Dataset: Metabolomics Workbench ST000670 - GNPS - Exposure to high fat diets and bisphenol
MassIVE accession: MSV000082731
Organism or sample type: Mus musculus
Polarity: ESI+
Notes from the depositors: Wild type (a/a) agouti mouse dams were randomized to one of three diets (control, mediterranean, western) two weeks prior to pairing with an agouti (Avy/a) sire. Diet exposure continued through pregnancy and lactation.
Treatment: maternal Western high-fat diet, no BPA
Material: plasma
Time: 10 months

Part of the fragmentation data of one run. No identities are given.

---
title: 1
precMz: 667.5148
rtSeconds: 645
peak_list:
  135.116: 2
  147.116: 3
  161.132: 3
  243.210: 2
  369.351: 81
  370.355: 100

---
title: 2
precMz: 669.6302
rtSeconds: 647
peak_list:
  135.116: 2
  147.117: 3
  148.119: 3
  149.128: 2
  161.132: 3
  162.135: 3
  216.182: 2
  243.209: 2
  244.214: 2
  245.217: 2
  259.238: 2
  361.308: 3
  369.351: 38
  370.356: 89
  371.359: 100
  372.362: 42
  649.594: 28
  669.630: 53

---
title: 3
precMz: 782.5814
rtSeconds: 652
peak_list:
  147.116: 3
  161.132: 3
  175.147: 2
  184.073: 11
  215.178: 2
  243.211: 3
  257.226: 2
  383.368: 100
  680.637: 15

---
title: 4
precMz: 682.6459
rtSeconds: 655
peak_list:
  147.116: 3
  148.121: 2
  149.132: 3
  161.133: 3
  175.150: 2
  243.210: 2
  244.212: 3
  307.115: 2
  383.368: 43
  384.371: 100
  385.374: 82
  475.298: 2
  478.391: 14
  492.406: 13
  665.458: 2
  682.641: 41

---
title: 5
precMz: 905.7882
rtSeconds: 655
peak_list:
  575.504: 20
  576.507: 36
  577.519: 20
  578.523: 35
  579.534: 86
  603.535: 27
  604.539: 56
  605.552: 45
  606.555: 100
  607.567: 17
  608.570: 36
  631.566: 31
  632.571: 78
  633.583: 3
  634.584: 6
  866.820: 3
  888.812: 6
  902.930: 3

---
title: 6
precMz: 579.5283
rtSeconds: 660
peak_list:
  135.115: 4
  147.117: 7
  149.132: 2
  161.133: 7
  163.147: 3
  175.146: 4
  201.164: 2
  203.178: 3
  215.178: 5
  229.191: 3
  243.209: 5
  257.220: 3
  287.273: 4
  301.283: 3
  341.329: 3
  369.351: 24
  397.382: 100
  579.533: 12

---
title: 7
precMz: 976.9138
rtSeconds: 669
peak_list:
  575.504: 23
  577.519: 11
  603.537: 48
  605.552: 6
  631.568: 18
  633.583: 79
  635.599: 31
  659.598: 38
  661.620: 2
  915.835: 2
  932.866: 100

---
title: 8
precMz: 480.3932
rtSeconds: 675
peak_list:
  88.113: 100
  89.116: 43
  149.022: 100
  163.147: 19
  165.051: 3
  167.033: 12
  191.070: 22
  207.133: 3
  277.174: 2
  279.157: 23
  307.298: 12
  391.287: 85
  427.342: 11
  445.370: 73
  480.398: 47

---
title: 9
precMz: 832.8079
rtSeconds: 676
peak_list:
  184.072: 22
  535.544: 10
  559.544: 11
  758.572: 18
  760.583: 28
  782.567: 100
  832.814: 17

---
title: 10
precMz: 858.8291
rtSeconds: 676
peak_list:
  370.357: 5
  535.546: 11
  551.508: 6
  559.545: 28
  561.560: 38
  565.555: 41
  579.530: 6
  758.568: 6
  760.585: 5
  782.571: 27
  821.788: 6
  832.577: 11
  832.811: 8
  838.635: 20
  838.781: 36
  841.797: 6
  843.780: 100
  858.827: 63

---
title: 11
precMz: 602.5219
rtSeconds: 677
peak_list:
  88.112: 23
  89.096: 3
  149.022: 15
  301.294: 10
  391.285: 6
  397.320: 4
  397.383: 100
  436.349: 15

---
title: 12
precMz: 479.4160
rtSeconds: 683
peak_list:
  88.113: 100
  89.115: 20
  413.268: 30

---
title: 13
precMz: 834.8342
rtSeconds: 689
peak_list:
  184.073: 21
  533.532: 3
  535.544: 35
  561.561: 37
  563.578: 6
  651.523: 2
  775.516: 2
  782.569: 100
  834.826: 47

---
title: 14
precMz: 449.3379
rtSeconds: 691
peak_list:
  59.062: 100
  88.115: 2
  102.129: 3
  149.022: 55
  150.026: 58
  151.028: 36
  167.035: 22
  168.034: 8
  169.031: 10
  193.077: 13
  256.058: 16
  262.977: 4
  280.162: 7
  348.960: 6
  393.193: 4
  393.286: 30
  393.300: 48
  449.340: 80

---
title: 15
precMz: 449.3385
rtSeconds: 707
peak_list:
  59.062: 76
  102.126: 2
  414.293: 2
  449.342: 100
